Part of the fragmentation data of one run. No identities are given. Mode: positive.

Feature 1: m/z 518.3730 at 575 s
mass: 361.192 362.194 305.128 417.248 473.315 135.010 306.131 418.253 474.313 249.071
Abund: 100 30 24 22 12 11 7 6 6 5

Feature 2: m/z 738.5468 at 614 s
mass: 738.543 184.076 226.950 185.078 209.094 270.964 157.121 179.070 295.235 103.077 123.048 164.920 336.191 363.214
Abund: 100 32 12 6 6 6 6 6 5 5 5 4 4 4

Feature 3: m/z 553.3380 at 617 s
mass: 550.622 551.623 497.271 142.941 441.217 498.285 550.558 551.346 215.000 176.070 199.012 239.122 515.324 109.074
Abund: 100 67 48 23 18 15 14 10 7 7 7 7 6 6

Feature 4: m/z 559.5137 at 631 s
mass: 559.511 264.265 262.255 282.284 265.269 175.033 176.069 90.983 249.104 280.263 135.004 216.975 97.108 216.926
Abund: 100 81 17 15 8 8 8 7 7 7 7 6 5 5

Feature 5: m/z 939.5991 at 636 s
mass: 939.598 337.259 313.275 115.086 209.115 278.186 554.861 151.079 462.864 648.869 246.241 232.905 937.629 426.112
Abund: 100 8 7 7 7 6 6 5 5 5 5 5 5 5

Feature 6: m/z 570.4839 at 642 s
mass: 570.479 164.922 521.237 142.946 364.127 137.136 193.087 237.101 133.032 311.296 163.111 297.002 274.038 160.038
Abund: 100 31 8 8 8 7 7 7 7 7 6 6 6 6

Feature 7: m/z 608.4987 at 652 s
mass: 608.498 135.006 200.955 164.920 283.253 295.150 323.150 226.943 333.184 553.295 179.072 311.293 335.149 137.068
Abund: 100 13 12 10 4 4 3 3 3 3 3 3 3 3

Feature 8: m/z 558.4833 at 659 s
mass: 558.480 123.045 237.108 183.054 112.094 311.144 226.941 367.184 137.064 447.234 195.067 90.979 125.015 209.077
Abund: 100 9 8 7 7 7 6 5 5 5 5 5 5 5

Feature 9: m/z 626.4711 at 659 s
mass: 558.481 559.489 560.477 559.438 135.008 221.118 560.519 309.173 123.046 282.141 209.079 551.322 252.969 332.226
Abund: 100 43 16 12 10 10 10 7 7 7 7 6 6 6

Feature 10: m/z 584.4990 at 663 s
mass: 584.495 175.033 176.070 264.264 162.999 283.289 247.091 551.497 283.140 158.974 257.090 282.291 134.020 158.018
Abund: 100 8 6 5 5 5 4 4 4 4 4 4 4 4

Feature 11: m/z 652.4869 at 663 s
mass: 584.495 585.505 585.443 586.499 244.978 323.147 565.319 586.435 309.159 249.111 559.369 203.115 195.093 525.294
Abund: 100 28 25 10 9 8 8 8 7 7 7 7 7 7

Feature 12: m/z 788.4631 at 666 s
mass: 226.949 158.964 90.982 584.497 184.071 227.954 585.509 185.085
Abund: 100 69 20 14 10 6 5 4

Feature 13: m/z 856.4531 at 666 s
mass: 226.951 158.966 584.496 227.951 585.491 367.171
Abund: 100 17 17 5 5 4

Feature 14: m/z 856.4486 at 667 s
mass: 226.952 584.503 158.967 637.476 617.224 585.519 294.932 853.703 293.062 252.137 413.260 492.289
Abund: 100 23 11 6 6 6 5 5 5 4 4 4

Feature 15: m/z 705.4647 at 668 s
mass: 637.479 638.491 495.265 226.945 639.492 323.197 197.078 326.216 157.082 325.164 164.922 123.084 382.168 135.004
Abund: 100 29 11 10 10 9 9 8 8 7 7 6 6 5

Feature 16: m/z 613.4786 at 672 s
mass: 613.479 135.005 158.968 137.059 237.091 270.976 197.081 223.091 339.145 209.076 354.187 283.157 283.265 611.531
Abund: 100 6 5 5 5 5 4 4 4 4 3 3 3 3

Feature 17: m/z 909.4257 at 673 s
mass: 226.952 158.966 294.942 323.145 637.473 638.472 199.089 221.044 162.050 509.211
Abund: 100 18 12 7 5 5 4 4 4 4

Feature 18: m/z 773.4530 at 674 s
mass: 637.478 638.481 639.484 301.207 357.244 237.219 517.409 310.139 637.397 443.407 687.175
Abund: 100 46 14 6 6 5 5 5 5 5 4

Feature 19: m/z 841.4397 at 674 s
mass: 158.967 226.953 90.982 227.956 266.109 176.067 430.914 129.096 170.054 175.030 637.493 149.072
Abund: 100 57 12 8 6 5 5 5 4 4 4 4

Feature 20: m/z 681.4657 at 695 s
mass: 613.474 614.481 481.269 615.486 237.106 221.114 181.088 395.205 270.979 495.266 319.206 355.177 147.084 679.388
Abund: 100 39 12 9 8 7 7 6 6 6 5 5 5 5

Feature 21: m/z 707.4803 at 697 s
mass: 639.501 640.497 641.489 295.158 551.327 369.194 210.084 251.123 705.429 181.089 325.204 496.267 238.124 230.981
Abund: 100 40 20 14 9 8 8 8 8 7 7 7 6 6

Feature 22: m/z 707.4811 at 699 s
mass: 639.495 640.497 641.502
Abund: 100 46 19

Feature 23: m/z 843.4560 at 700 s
mass: 158.966 226.952 90.981 295.141 161.015 253.106 160.029 166.056 222.113 640.502 411.187 331.188 640.445 639.538
Abund: 100 96 16 6 5 5 5 5 5 5 4 4 4 4

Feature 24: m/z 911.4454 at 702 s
mass: 226.952 158.966 294.940 228.958 639.502 90.981 513.231 97.072 276.936 277.179 156.993 160.042 142.162
Abund: 100 20 11 7 7 6 6 5 5 5 5 5 4

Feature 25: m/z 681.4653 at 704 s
mass: 613.481 614.487 615.490 337.279
Abund: 100 49 14 7

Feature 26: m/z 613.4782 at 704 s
mass: 613.482 181.087 179.070 293.135 237.102 209.084 241.092 253.070 281.135 295.162 138.067 209.107 311.264 337.183
Abund: 100 16 15 8 8 7 7 7 6 6 6 6 6 6

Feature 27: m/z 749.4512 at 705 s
mass: 613.480 614.483 709.377 136.008 615.486 164.948 137.106 263.210
Abund: 100 35 12 10 7 5 5 5

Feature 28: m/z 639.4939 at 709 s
mass: 639.492 337.274 195.096 367.169 339.133 181.088 263.230 303.237 319.190 79.053 97.105 336.169 542.207 364.289
Abund: 100 15 8 8 8 7 6 6 6 5 5 5 5 5

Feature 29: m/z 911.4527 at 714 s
mass: 226.968 639.535 158.976 294.951 245.172 404.148 381.219 227.977 297.016 174.171 556.350
Abund: 100 17 15 13 7 7 6 6 6 5 5

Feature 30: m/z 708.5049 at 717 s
mass: 551.440 639.626 495.363 607.520 640.634 663.592 608.522 552.438 496.371 641.641 439.286 664.593 665.589 337.335
Abund: 100 93 59 58 45 36 25 23 18 15 12 10 8 7

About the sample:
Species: Mus musculus
MS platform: maXis 4G
Treatment: glycocholic acid gavage
Extract: methanol-water (7:3)
Material: jejunum
Project: Bile acids gavage experiment
Accession: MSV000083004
